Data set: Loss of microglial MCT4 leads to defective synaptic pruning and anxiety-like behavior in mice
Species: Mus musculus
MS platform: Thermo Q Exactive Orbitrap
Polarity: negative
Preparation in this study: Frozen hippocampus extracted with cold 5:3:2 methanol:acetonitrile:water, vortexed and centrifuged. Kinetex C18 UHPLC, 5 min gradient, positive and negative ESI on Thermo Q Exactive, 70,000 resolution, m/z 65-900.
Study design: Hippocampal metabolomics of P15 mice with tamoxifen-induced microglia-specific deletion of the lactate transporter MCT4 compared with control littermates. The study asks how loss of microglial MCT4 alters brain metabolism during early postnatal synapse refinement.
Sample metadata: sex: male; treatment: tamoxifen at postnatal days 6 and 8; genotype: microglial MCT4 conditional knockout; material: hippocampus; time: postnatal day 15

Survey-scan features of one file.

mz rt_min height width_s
162.959 4.23 5.1e4 9
166.992 4.23 4.9e4 8
136.050 4.23 3.9e4 48
198.965 4.23 2.6e4 9
178.978 4.23 1.5e4 16
200.954 4.23 1.4e4 9
178.902 4.23 1.4e4 12
194.988 4.23 1.2e4 8
136.961 4.23 1.2e4 19
262.852 4.23 1.0e4 21
166.956 4.23 1.0e4 9
116.932 4.23 9.4e3 17
244.970 4.23 9.2e3 6
270.942 4.23 8.7e3 8
168.972 4.23 8.7e3 9
150.961 4.23 8.5e3 6
164.977 4.23 7.6e3 7
274.906 4.23 7.1e3 17
158.943 4.23 6.9e3 13
236.921 4.23 6.8e3 11
276.942 4.23 6.1e3 10
146.071 4.23 6.0e3 32
248.996 4.23 5.5e3 4
180.925 4.23 4.9e3 6
125.053 4.23 3.9e3 9
206.949 4.23 3.8e3 4
178.972 4.24 4.4e4 11
254.961 4.24 4.2e4 22
204.970 4.24 3.5e4 7
156.954 4.24 3.1e4 17
184.949 4.24 2.5e4 11
218.949 4.24 2.4e4 6
228.931 4.24 2.3e4 6
246.981 4.24 1.7e4 7
214.939 4.24 1.6e4 22
200.944 4.24 1.2e4 12
369.021 4.24 8.5e3 10
163.966 4.24 8.0e3 17
196.022 4.24 8.0e3 18
258.986 4.24 7.0e3 8
181.875 4.24 6.1e3 15
256.957 4.24 5.4e3 19
138.997 4.24 5.0e3 19
100.008 4.24 4.4e3 10
78.965 4.24 3.6e3 33
268.924 4.24 3.5e3 3
168.027 4.25 1.1e4 11
177.982 4.25 9.8e3 11
260.852 4.25 8.7e3 18
314.927 4.25 7.8e3 11
141.021 4.25 6.8e3 5
186.938 4.25 6.8e3 9
222.014 4.25 5.8e3 20
207.998 4.25 4.9e3 18
242.941 4.25 4.4e3 5
100.984 4.25 8.7e4 21
240.945 4.25 2.6e4 18
143.020 4.25 9.6e3 10
153.021 4.25 5.5e3 27
94.039 4.25 4.8e3 9
180.972 4.25 4.7e3 7
124.982 4.25 3.5e3 4
259.853 4.26 8.3e3 17
224.915 4.26 4.9e3 9
170.056 4.26 4.7e3 11
96.971 4.26 4.7e3 5
83.026 4.26 3.9e3 7
234.932 4.26 3.8e3 13
145.086 4.26 3.7e3 3
213.185 4.26 3.7e3 4
196.928 4.27 1.5e4 12
184.874 4.27 1.0e4 12
182.874 4.27 7.3e3 9
256.854 4.27 6.5e3 20
264.854 4.27 5.0e3 16
188.887 4.27 4.9e3 4
183.875 4.27 4.8e3 8
186.876 4.27 4.8e3 10
80.024 4.27 4.5e3 14
158.897 4.27 4.0e3 8
173.045 4.27 3.8e3 5
76.957 4.27 3.5e3 6
162.102 4.27 3.4e3 7
116.923 4.28 8.7e3 11
180.874 4.29 3.6e3 10
95.023 4.30 5.8e4 49
160.050 4.30 7.1e3 8
154.011 4.30 5.7e3 19
189.077 4.30 4.3e3 20
191.056 4.30 3.9e3 5
82.028 4.31 9.4e4 39
116.932 4.31 9.1e3 16
154.995 4.31 3.9e3 3
322.873 4.31 3.5e3 10
351.860 4.31 3.9e3 7
254.906 4.31 3.5e3 8
135.030 4.32 9.7e3 15
142.061 4.32 4.3e3 24
255.960 4.32 4.0e3 9
176.928 4.32 3.9e3 11
97.974 4.32 3.8e3 27
336.795 4.32 3.6e3 3
126.904 4.32 3.4e3 6
100.998 4.33 3.7e4 4
80.000 4.33 5.6e3 5
334.797 4.34 5.0e3 31
161.889 4.35 9.5e3 6
318.847 4.35 3.9e3 9
342.797 4.35 3.4e3 4
86.023 4.36 9.8e4 18
171.066 4.36 4.1e3 10
114.029 4.36 4.0e3 5
96.044 4.36 3.2e3 7
92.024 4.37 8.3e4 7
154.995 4.37 3.3e3 5
254.864 4.39 4.1e3 14
254.906 4.39 3.9e3 2
135.030 4.40 9.0e3 10
151.061 4.41 4.9e3 3
183.076 4.41 4.3e3 33
149.059 4.41 3.3e3 6
125.023 4.42 3.9e3 11
306.076 4.42 3.4e3 3
86.023 4.43 9.4e4 5
83.026 4.43 4.6e3 4
227.004 4.43 4.6e3 21
94.040 4.43 4.5e3 12
151.039 4.43 3.8e3 10
182.056 4.43 3.6e3 17
161.912 4.43 3.5e3 7
262.927 4.43 3.2e3 6
162.887 4.44 9.5e3 11
116.923 4.44 9.2e3 17
161.889 4.44 8.0e3 10
256.865 4.44 5.5e3 29
115.002 4.44 5.4e3 3
258.852 4.44 4.5e3 20
173.081 4.44 4.5e3 7
184.072 4.44 4.0e3 4
270.860 4.44 3.9e3 9
145.061 4.45 3.5e3 8
180.940 4.45 3.4e3 8
136.014 4.47 3.6e3 4
318.847 4.48 3.9e3 6
300.912 4.48 3.9e3 6
253.865 4.49 4.0e3 9
159.066 4.50 4.1e3 22
233.924 4.50 4.0e3 16
217.988 4.50 3.5e3 5
100.998 4.50 8.5e4 2
264.854 4.50 3.3e3 3
135.030 4.52 8.7e3 12
112.954 4.52 3.5e3 23
95.979 4.53 1.0e5 11
91.029 4.53 8.8e4 3
272.860 4.53 5.4e3 18
147.048 4.53 4.5e3 15
213.185 4.53 4.5e3 13
292.945 4.53 3.9e3 4
181.875 4.53 3.9e3 9
149.034 4.53 3.8e3 14
290.893 4.53 3.7e3 12
100.022 4.53 3.4e3 9
75.007 4.54 9.1e4 19
269.861 4.54 4.0e3 9
151.061 4.54 3.4e3 5
93.044 4.54 3.3e3 5
320.062 4.56 3.7e3 3
177.902 4.56 3.3e3 7
116.923 4.56 6.6e3 3
115.002 4.56 5.5e3 11
254.906 4.58 3.6e3 17
177.967 4.58 3.5e3 6
171.066 4.59 3.2e3 24
134.895 4.62 3.3e3 3
162.888 4.63 5.2e3 8
135.030 4.66 9.5e3 5
151.039 4.66 4.1e3 12
134.071 4.66 3.3e3 7
114.055 4.66 3.2e3 8
253.866 4.67 3.2e3 6
75.007 4.69 9.8e4 24
91.029 4.69 8.4e4 12
86.023 4.69 1.0e5 19
99.018 4.69 9.3e4 38
92.024 4.69 7.7e4 18
116.923 4.69 8.0e3 10
172.141 4.69 4.2e3 9
180.940 4.69 3.4e3 6
200.910 4.69 3.3e3 4
151.061 4.69 3.2e3 5
173.056 4.72 3.6e3 18
134.895 4.73 3.6e3 5
158.949 4.73 3.5e3 14
198.953 4.74 3.7e3 16
200.892 4.75 4.1e3 10
241.217 4.75 3.6e3 7
169.122 4.75 3.4e3 7
144.976 4.76 4.1e3 4
96.959 4.78 8.5e4 22
69.008 4.78 3.3e4 39
311.013 4.78 3.8e3 17
103.013 4.79 9.0e4 38
99.005 4.79 8.3e4 6
92.024 4.79 7.7e4 9
135.030 4.79 9.3e3 9
115.002 4.79 5.7e3 5
163.889 4.79 3.9e3 3
153.021 4.79 3.3e3 9
130.058 4.80 3.2e3 12
100.998 4.81 4.9e4 4
147.048 4.81 3.5e3 6
98.023 4.82 1.0e5 5
91.029 4.82 7.9e4 3
262.852 4.83 3.8e3 10
137.023 4.83 3.4e3 7
160.891 4.85 1.0e5 8
173.081 4.86 3.3e3 7
115.002 4.90 4.9e3 5
235.100 4.90 3.2e3 7
176.928 4.93 3.2e3 9
91.029 4.94 7.8e4 2
91.029 4.97 6.7e4 3
311.013 4.98 4.5e3 4
117.927 4.99 1.0e5 3
